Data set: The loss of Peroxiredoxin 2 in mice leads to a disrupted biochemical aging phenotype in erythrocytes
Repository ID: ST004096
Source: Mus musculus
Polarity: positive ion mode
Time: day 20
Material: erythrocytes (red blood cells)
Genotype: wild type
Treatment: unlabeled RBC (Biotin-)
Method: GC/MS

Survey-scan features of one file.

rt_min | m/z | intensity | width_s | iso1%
13.43 | 311.1 | 6.4e4 | 2 | -
13.43 | 283.2 | 7.0e4 | 1 | -
13.43 | 267.0 | 6.8e4 | 7 | -
13.43 | 193.1 | 9.6e4 | 2 | -
13.44 | 221.1 | 8.3e4 | 2 | -
13.45 | 209.2 | 1.7e5 | 1 | -
13.45 | 283.2 | 7.6e4 | 4 | 19
13.45 | 204.8 | 7.4e4 | 3 | -
13.45 | 205.9 | 8.9e4 | 2 | -
13.45 | 355.1 | 7.7e4 | 2 | -
13.45 | 131.0 | 6.8e4 | 9 | -
13.46 | 281.1 | 2.7e5 | 12 | -
13.46 | 93.0 | 7.5e4 | 1 | -
13.48 | 95.1 | 7.1e4 | 6 | -
13.48 | 206.1 | 9.1e4 | 4 | -
13.49 | 221.3 | 7.5e4 | 4 | -
13.49 | 265.1 | 6.7e4 | 2 | 24
13.50 | 206.6 | 2.5e5 | 3 | -
13.50 | 96.1 | 9.9e4 | 9 | -
13.50 | 192.1 | 8.4e4 | 2 | -
13.51 | 133.1 | 9.1e4 | 9 | -
13.51 | 194.1 | 6.2e4 | 1 | -
13.52 | 96.1 | 1.2e5 | 5 | -
13.54 | 146.1 | 7.7e4 | 3 | -
13.55 | 280.5 | 8.5e4 | 1 | -
13.55 | 149.2 | 8.0e4 | 2 | -
13.55 | 55.1 | 7.7e4 | 3 | -
13.56 | 204.4 | 8.4e4 | 3 | -
13.56 | 148.2 | 7.4e4 | 3 | -
13.56 | 72.6 | 1.8e5 | 2 | -
13.57 | 193.0 | 1.5e5 | 1 | -
13.57 | 191.5 | 6.5e4 | 2 | -
13.58 | 205.8 | 9.4e4 | 2 | -
13.58 | 206.6 | 2.4e5 | 2 | -
13.59 | 221.2 | 1.2e5 | 1 | -
13.59 | 355.2 | 7.5e4 | 2 | 31
13.60 | 72.3 | 1.4e5 | 1 | -
13.60 | 93.1 | 6.3e4 | 1 | -
13.61 | 204.1 | 6.6e4 | 4 | -
13.61 | 205.7 | 1.0e5 | 1 | -
13.61 | 203.2 | 9.8e4 | 1 | -
13.62 | 96.2 | 1.3e5 | 3 | -
13.62 | 327.0 | 6.8e4 | 1 | -
13.63 | 117.0 | 6.9e4 | 3 | -
13.64 | 325.1 | 1.1e5 | 1 | -
13.64 | 146.1 | 7.1e4 | 2 | -
13.64 | 92.1 | 7.8e4 | 1 | -
13.64 | 205.1 | 7.3e4 | 5 | -
13.65 | 77.3 | 1.0e5 | 1 | -
13.67 | 132.8 | 1.3e5 | 2 | -
13.67 | 280.7 | 1.4e5 | 2 | -
13.68 | 193.1 | 1.1e5 | 4 | -
13.69 | 96.0 | 1.2e5 | 3 | -
13.69 | 131.3 | 7.4e4 | 2 | -
13.69 | 192.2 | 6.6e4 | 1 | -
13.70 | 148.2 | 8.9e4 | 3 | -
13.70 | 377.0 | 8.3e4 | 1 | -
13.70 | 204.3 | 8.2e4 | 1 | -
13.70 | 134.9 | 6.5e4 | 4 | -
13.70 | 119.0 | 6.2e4 | 4 | -
13.70 | 75.3 | 1.4e5 | 3 | -
13.70 | 327.0 | 7.1e4 | 4 | -
13.72 | 190.6 | 1.1e5 | 1 | -
13.72 | 55.2 | 7.7e4 | 3 | -
13.72 | 205.4 | 7.0e4 | 3 | -
13.73 | 206.2 | 1.5e5 | 2 | -
13.75 | 72.5 | 2.1e5 | 3 | -
13.75 | 309.3 | 6.2e4 | 4 | -
13.76 | 265.2 | 6.3e4 | 2 | -
13.78 | 74.2 | 1.5e5 | 2 | -
13.79 | 117.1 | 8.6e4 | 2 | -
13.79 | 148.2 | 9.0e4 | 2 | -
13.79 | 204.6 | 7.5e4 | 2 | -
13.79 | 283.1 | 7.3e4 | 6 | -
13.80 | 133.1 | 1.4e5 | 2 | -
13.80 | 280.5 | 8.0e4 | 3 | -
13.80 | 135.2 | 7.6e4 | 2 | -
13.81 | 429.2 | 6.5e4 | 3 | -
13.82 | 204.1 | 1.3e5 | 2 | -
13.82 | 95.4 | 1.0e5 | 1 | -
13.83 | 267.1 | 9.5e4 | 4 | -
13.84 | 149.1 | 6.5e4 | 3 | -
13.84 | 77.1 | 9.3e4 | 1 | -
13.84 | 204.3 | 8.1e4 | 2 | -
13.85 | 355.1 | 7.7e4 | 3 | -
13.85 | 131.2 | 1.1e5 | 1 | -
13.86 | 206.4 | 2.5e5 | 2 | -
13.86 | 69.0 | 1.0e5 | 2 | -
13.86 | 283.3 | 9.6e4 | 1 | -
13.87 | 72.4 | 2.1e5 | 3 | -
13.87 | 249.0 | 8.0e4 | 1 | -
13.87 | 205.3 | 7.5e4 | 2 | -
13.87 | 59.2 | 6.7e4 | 1 | -
13.87 | 146.2 | 8.8e4 | 1 | -
13.90 | 177.1 | 6.8e4 | 1 | -
13.91 | 96.1 | 1.4e5 | 3 | -
13.92 | 265.0 | 9.7e4 | 3 | -
13.92 | 95.2 | 7.1e4 | 3 | -
13.92 | 342.2 | 6.7e4 | 4 | -
13.92 | 148.1 | 9.2e4 | 4 | -
